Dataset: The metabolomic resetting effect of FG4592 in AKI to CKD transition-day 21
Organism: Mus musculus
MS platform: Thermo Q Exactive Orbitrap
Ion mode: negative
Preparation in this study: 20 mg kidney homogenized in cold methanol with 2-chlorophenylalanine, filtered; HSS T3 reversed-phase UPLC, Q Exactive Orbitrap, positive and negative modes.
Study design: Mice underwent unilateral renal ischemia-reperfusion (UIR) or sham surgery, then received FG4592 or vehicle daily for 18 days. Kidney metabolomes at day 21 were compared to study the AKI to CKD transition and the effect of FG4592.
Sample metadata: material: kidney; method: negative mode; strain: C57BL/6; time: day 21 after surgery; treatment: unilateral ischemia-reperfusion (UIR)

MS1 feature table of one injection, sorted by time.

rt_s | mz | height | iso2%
760 | 195.810 | 1.2e5 | -
760 | 512.337 | 1.0e5 | -
760 | 423.081 | 9.4e4 | -
760 | 155.865 | 8.2e4 | -
760 | 163.907 | 6.7e4 | -
760 | 136.862 | 5.5e4 | -
760 | 109.039 | 4.0e4 | -
761 | 136.998 | 7.3e5 | -
761 | 208.082 | 3.5e4 | -
762 | 297.048 | 3.9e5 | -
762 | 536.210 | 1.0e5 | -
762 | 184.061 | 6.9e4 | -
762 | 178.087 | 4.9e4 | -
762 | 109.028 | 3.6e4 | -
763 | 552.369 | 7.1e4 | -
763 | 126.928 | 4.7e4 | -
763 | 189.041 | 4.6e4 | -
764 | 197.066 | 1.1e5 | -
764 | 903.465 | 5.9e4 | -
764 | 327.234 | 4.5e4 | -
764 | 165.030 | 4.4e4 | -
764 | 200.949 | 4.1e4 | -
764 | 291.197 | 3.9e4 | -
765 | 596.405 | 6.7e5 | -
765 | 486.197 | 2.2e5 | -
765 | 241.217 | 7.2e4 | -
765 | 409.237 | 6.5e4 | -
765 | 931.618 | 6.4e4 | -
765 | 598.291 | 5.8e4 | -
767 | 530.303 | 3.9e5 | 33
767 | 608.320 | 3.0e5 | -
767 | 100.932 | 2.6e5 | -
767 | 557.322 | 2.4e5 | -
767 | 612.262 | 1.6e5 | -
767 | 313.239 | 1.5e5 | -
767 | 540.387 | 8.7e4 | -
767 | 327.218 | 8.3e4 | -
767 | 556.326 | 6.6e4 | -
767 | 526.353 | 6.0e4 | -
767 | 524.300 | 5.0e4 | -
